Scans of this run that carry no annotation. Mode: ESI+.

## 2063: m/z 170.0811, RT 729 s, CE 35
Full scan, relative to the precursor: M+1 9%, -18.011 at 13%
152.090|100;
110.040|7

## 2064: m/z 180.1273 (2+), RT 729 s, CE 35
148.229|100;
171.227|51;
134.145|8

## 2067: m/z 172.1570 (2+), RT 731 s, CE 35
163.653|100;
272.251|15;
142.706|11;
255.161|10

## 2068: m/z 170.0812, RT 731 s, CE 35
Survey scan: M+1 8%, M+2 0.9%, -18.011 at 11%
152.090|100;
110.002|4

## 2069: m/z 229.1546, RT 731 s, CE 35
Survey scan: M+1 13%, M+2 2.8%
142.088|100;
69.991|18;
170.010|9;
211.037|8;
124.073|8;
183.165|5;
114.091|4;
126.080|3

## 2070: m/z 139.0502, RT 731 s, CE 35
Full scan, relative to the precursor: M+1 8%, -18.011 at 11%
121.015|100

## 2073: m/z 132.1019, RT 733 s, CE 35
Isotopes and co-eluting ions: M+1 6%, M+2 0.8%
86.049|100

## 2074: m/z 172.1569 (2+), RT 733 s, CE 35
163.729|100;
272.253|14;
255.157|12;
142.637|12;
154.167|3

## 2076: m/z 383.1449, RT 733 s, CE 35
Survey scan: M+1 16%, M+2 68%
203.138|100;
221.038|12;
365.170|7;
157.203|3

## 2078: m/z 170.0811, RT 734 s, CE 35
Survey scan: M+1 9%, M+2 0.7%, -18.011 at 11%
152.079|100;
153.181|8

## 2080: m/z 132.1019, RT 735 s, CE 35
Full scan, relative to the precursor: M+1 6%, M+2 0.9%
86.071|100

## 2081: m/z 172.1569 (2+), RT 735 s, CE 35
163.686|100;
272.273|14;
142.690|14;
255.203|10

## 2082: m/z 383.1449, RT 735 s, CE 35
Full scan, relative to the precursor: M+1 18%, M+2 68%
203.111|100;
221.025|12;
365.031|8;
157.147|3

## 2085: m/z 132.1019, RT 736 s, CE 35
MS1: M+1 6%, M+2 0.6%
86.039|100

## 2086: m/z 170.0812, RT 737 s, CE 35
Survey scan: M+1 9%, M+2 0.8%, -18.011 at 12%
152.097|100;
109.975|4

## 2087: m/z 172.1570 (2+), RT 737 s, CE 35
163.704|100;
272.193|14;
255.156|12;
142.708|12

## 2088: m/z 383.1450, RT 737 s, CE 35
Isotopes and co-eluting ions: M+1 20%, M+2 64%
203.093|100;
221.056|12;
365.093|7;
157.091|4

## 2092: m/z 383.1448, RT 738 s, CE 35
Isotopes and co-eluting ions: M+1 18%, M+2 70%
203.099|100;
221.090|12;
365.078|6;
157.139|4

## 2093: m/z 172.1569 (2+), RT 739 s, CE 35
163.721|100;
272.238|14;
142.649|13;
255.195|10

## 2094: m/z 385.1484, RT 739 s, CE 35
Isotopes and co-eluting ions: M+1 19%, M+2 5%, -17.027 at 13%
203.097|100;
223.113|10;
204.154|6;
367.096|5;
157.198|5;
205.149|3;
365.141|3

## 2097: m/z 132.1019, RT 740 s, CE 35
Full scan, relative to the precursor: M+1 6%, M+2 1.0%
86.076|100

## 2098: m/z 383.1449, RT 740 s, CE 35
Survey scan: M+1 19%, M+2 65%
203.115|100;
221.112|11;
365.106|6;
157.076|4

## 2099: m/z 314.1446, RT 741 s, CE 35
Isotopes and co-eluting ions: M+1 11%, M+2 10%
278.784|100;
134.982|92;
117.086|21;
295.290|6;
99.035|5

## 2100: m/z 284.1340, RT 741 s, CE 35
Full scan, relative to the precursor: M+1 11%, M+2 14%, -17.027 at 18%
105.019|100;
87.030|21

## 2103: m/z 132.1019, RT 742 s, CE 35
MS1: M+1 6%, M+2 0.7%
86.027|100

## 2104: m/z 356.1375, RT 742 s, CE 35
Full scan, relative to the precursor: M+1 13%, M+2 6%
194.064|100;
177.132|17;
338.072|6

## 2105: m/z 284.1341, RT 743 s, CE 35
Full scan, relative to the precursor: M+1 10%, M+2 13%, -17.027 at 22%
105.031|100;
87.013|20

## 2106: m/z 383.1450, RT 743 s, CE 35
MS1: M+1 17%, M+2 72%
203.127|100;
221.073|11;
365.151|6;
157.057|3

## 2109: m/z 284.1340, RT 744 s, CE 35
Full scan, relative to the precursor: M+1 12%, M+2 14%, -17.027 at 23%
105.022|100;
266.718|47;
87.032|22;
265.874|15

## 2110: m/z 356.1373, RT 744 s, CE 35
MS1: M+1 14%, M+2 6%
194.069|100;
177.052|17;
338.180|6

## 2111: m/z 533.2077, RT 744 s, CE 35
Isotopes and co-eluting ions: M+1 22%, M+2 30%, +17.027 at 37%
428.679|100;
370.811|95;
266.755|65;
370.163|22;
352.756|15;
265.798|14;
427.877|12;
324.980|8;
514.957|5;
427.200|4;
352.029|4

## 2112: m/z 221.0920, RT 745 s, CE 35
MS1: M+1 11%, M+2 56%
175.045|100;
203.178|4;
204.084|4

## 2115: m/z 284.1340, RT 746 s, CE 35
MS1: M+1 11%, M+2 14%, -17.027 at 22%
105.016|100;
86.995|21

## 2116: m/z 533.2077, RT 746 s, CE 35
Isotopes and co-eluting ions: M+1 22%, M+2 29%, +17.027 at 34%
370.819|100;
428.753|87;
428.082|23;
369.999|20;
265.755|15;
324.944|8;
515.268|7;
427.298|6

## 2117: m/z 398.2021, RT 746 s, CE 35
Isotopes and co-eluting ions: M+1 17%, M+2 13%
132.055|100

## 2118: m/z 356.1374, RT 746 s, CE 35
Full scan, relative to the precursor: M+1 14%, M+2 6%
194.063|100;
177.037|17;
338.097|7

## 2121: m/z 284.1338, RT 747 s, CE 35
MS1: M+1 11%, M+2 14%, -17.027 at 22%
104.981|100;
87.043|21;
265.730|8

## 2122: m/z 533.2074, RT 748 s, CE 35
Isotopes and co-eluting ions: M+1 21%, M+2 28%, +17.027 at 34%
370.904|100;
428.671|94;
370.288|22;
427.926|15;
352.823|15;
352.139|8;
369.657|7;
515.187|7;
325.056|6;
427.054|5

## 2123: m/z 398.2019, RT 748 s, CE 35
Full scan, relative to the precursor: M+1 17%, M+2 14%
132.051|100

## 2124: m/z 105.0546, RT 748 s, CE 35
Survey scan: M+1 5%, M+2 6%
87.010|100

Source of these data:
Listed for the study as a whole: Physcomitrium patens, blank sample
Instrument: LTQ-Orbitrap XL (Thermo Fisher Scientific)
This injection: tissue: gametophore; organism: Physcomitrium patens; strain: Gransden; treatment: 18O treatment
Data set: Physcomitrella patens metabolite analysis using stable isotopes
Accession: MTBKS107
